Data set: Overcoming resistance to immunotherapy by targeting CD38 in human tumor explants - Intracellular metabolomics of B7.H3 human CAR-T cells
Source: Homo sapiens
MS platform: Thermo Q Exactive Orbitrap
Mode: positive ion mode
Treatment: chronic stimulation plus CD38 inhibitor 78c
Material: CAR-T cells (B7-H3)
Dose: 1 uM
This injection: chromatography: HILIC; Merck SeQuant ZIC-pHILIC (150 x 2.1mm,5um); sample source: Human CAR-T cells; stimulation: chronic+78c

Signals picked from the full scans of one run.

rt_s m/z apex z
692 828.759 3.4e5 -
692 365.070 2.4e5 -
693 408.107 3.9e5 1
693 280.114 2.6e5 -
694 176.103 6.4e5 -
694 621.821 4.2e5 -
694 229.046 4.1e5 -
694 251.028 3.3e5 -
694 313.064 2.9e5 -
694 394.091 2.3e5 -
697 346.088 3.3e5 -
698 710.222 2.1e6 1
698 710.365 1.5e6 -
698 828.091 1.3e6 -
698 828.258 1.3e6 -
698 621.570 1.2e6 -
698 709.649 8.6e5 -
698 621.069 6.1e5 1
698 621.945 2.3e5 -
701 709.792 2.2e6 1
701 621.445 1.6e6 -
701 621.319 1.4e6 -
701 621.194 1.2e6 2
701 827.923 1.1e6 1
701 710.508 7.8e5 -
701 710.651 3.9e5 -
703 828.592 6.2e5 -
704 293.102 1.9e6 1
706 311.113 4.7e5 -
706 827.756 4.5e5 -
707 828.425 1.0e6 -
707 128.954 5.7e5 -
707 993.507 2.3e5 -
708 386.081 4.9e5 1
708 309.166 4.0e5 -
713 364.099 2.2e6 1
713 369.054 1.5e6 1
713 712.077 3.6e5 -
714 257.077 4.3e5 -
714 267.119 4.1e5 -
714 712.364 3.0e5 -
714 213.088 2.6e5 -
715 616.164 5.2e5 -
715 641.150 3.9e5 1
715 289.067 3.6e5 -
715 329.059 3.4e5 -
717 310.087 1.9e6 2
717 172.024 6.1e5 -
717 195.077 5.6e5 1
717 613.160 4.6e5 1
717 247.056 3.4e5 -
717 220.093 2.9e5 -
717 308.585 2.9e5 -
718 123.041 1.4e6 1
718 164.067 8.1e5 1
718 195.025 6.9e5 1
718 265.067 2.4e5 -
719 712.221 4.3e5 -
720 240.142 3.3e5 -
721 484.977 5.2e5 -
721 319.078 4.8e5 -
721 265.103 4.5e5 -
721 502.003 4.1e5 -
721 217.046 3.1e5 -
721 276.196 3.1e5 -
721 207.098 3.1e5 -
723 212.091 2.9e5 -
724 258.110 1.7e6 -
724 134.967 3.7e5 -
725 164.103 1.2e6 1
725 263.087 2.8e5 -
726 284.197 3.6e5 -
726 444.032 2.3e5 -
727 156.949 4.8e5 -
730 189.160 1.0e6 1
730 201.040 5.1e5 -
731 317.048 4.9e5 -
732 142.939 4.2e5 -
733 164.921 4.1e5 -
734 308.109 2.6e5 -
737 215.016 4.2e5 -
739 235.093 2.2e6 1
740 483.993 3.8e5 -
750 389.033 6.0e5 1
752 231.117 2.4e5 -
753 115.087 7.5e5 -
754 319.077 4.6e5 1
758 208.045 2.6e5 -
759 199.143 2.3e5 -
768 144.102 1.1e6 1
769 128.954 1.2e6 -
769 146.165 1.1e6 -
770 218.114 2.3e5 -
775 309.079 1.6e6 1
778 523.999 4.6e5 -
785 162.962 3.1e5 -
790 184.944 3.1e5 -
793 203.103 6.0e5 1
797 177.079 2.5e5 -
797 255.064 2.3e5 -
797 146.064 2.3e5 -
800 388.175 2.8e5 -
801 178.085 2.8e5 -
802 147.077 6.7e5 -
802 179.091 3.3e5 -
802 127.050 2.4e5 -
804 779.701 2.4e5 -
806 246.181 1.6e6 1
806 100.087 1.5e6 -
806 90.055 7.2e5 -
806 714.978 3.7e5 -
807 89.071 5.1e5 -
807 88.087 4.1e5 -
807 101.068 2.8e5 -
809 779.884 2.5e5 -
810 102.074 1.8e6 1
810 714.644 5.8e5 -
810 714.561 4.9e5 -
810 102.068 2.9e5 -
812 84.045 5.3e5 -
812 179.048 2.5e5 -
812 118.050 2.4e5 -
812 779.792 2.4e5 -
813 130.086 2.2e6 -
814 101.075 2.5e5 -
816 154.124 1.6e6 -
816 136.100 7.8e5 -
816 90.095 7.0e5 -
816 199.091 4.3e5 -
816 154.130 4.0e5 -
817 714.727 5.4e5 -
817 779.519 2.9e5 -
817 779.611 2.8e5 -
819 218.187 2.1e6 1
819 714.811 5.9e5 -
820 714.894 3.2e5 -
821 714.477 2.6e5 -
823 248.124 6.8e5 -
823 135.088 6.4e5 -
828 205.119 3.7e5 -
833 235.093 6.9e5 -
836 199.143 2.8e5 -
838 138.106 5.8e5 -
838 101.090 4.7e5 1
840 779.610 2.7e5 -
841 175.109 3.0e5 -
842 710.364 2.5e5 -
843 116.071 8.4e5 -
843 304.900 3.0e5 -
843 185.194 2.6e5 -
845 176.117 1.5e6 1
845 130.098 1.3e6 1
845 158.093 1.2e6 -
845 185.118 8.8e5 -
845 207.109 4.6e5 -
845 185.115 4.4e5 -
845 322.910 4.2e5 -
845 197.101 4.1e5 -
845 621.444 3.0e5 -
845 263.105 2.8e5 -
845 185.059 2.5e5 -
845 253.096 2.3e5 -
846 185.136 1.0e6 -
846 75.076 3.1e5 -
846 70.065 2.6e5 -
847 122.085 8.0e5 -
848 187.132 6.5e5 -
848 710.222 2.5e5 -
849 184.130 2.2e6 -
849 138.106 1.6e6 -
849 167.104 1.1e6 -
849 175.111 8.2e5 -
849 116.082 4.0e5 -
849 75.076 3.6e5 -
849 186.134 2.3e5 -
849 174.149 2.3e5 -
849 167.117 2.3e5 -
849 175.181 2.3e5 -
852 185.139 5.3e5 -
852 175.130 3.4e5 -
854 400.888 2.8e5 -
855 710.078 3.8e5 -
855 709.935 3.6e5 -
855 242.284 2.9e5 -
858 112.087 6.6e5 -
859 114.092 2.2e6 -
859 120.095 7.0e5 -
863 156.077 4.2e5 -
863 709.791 2.7e5 -
868 229.130 3.7e5 -
869 189.135 4.7e5 -
877 202.119 4.3e5 -
885 235.093 1.4e6 -
887 204.098 2.8e5 -
889 236.124 3.1e5 -
898 147.077 1.4e6 -
898 129.066 5.6e5 -
898 176.103 2.5e5 -
902 221.113 7.5e5 -
902 203.103 5.8e5 1
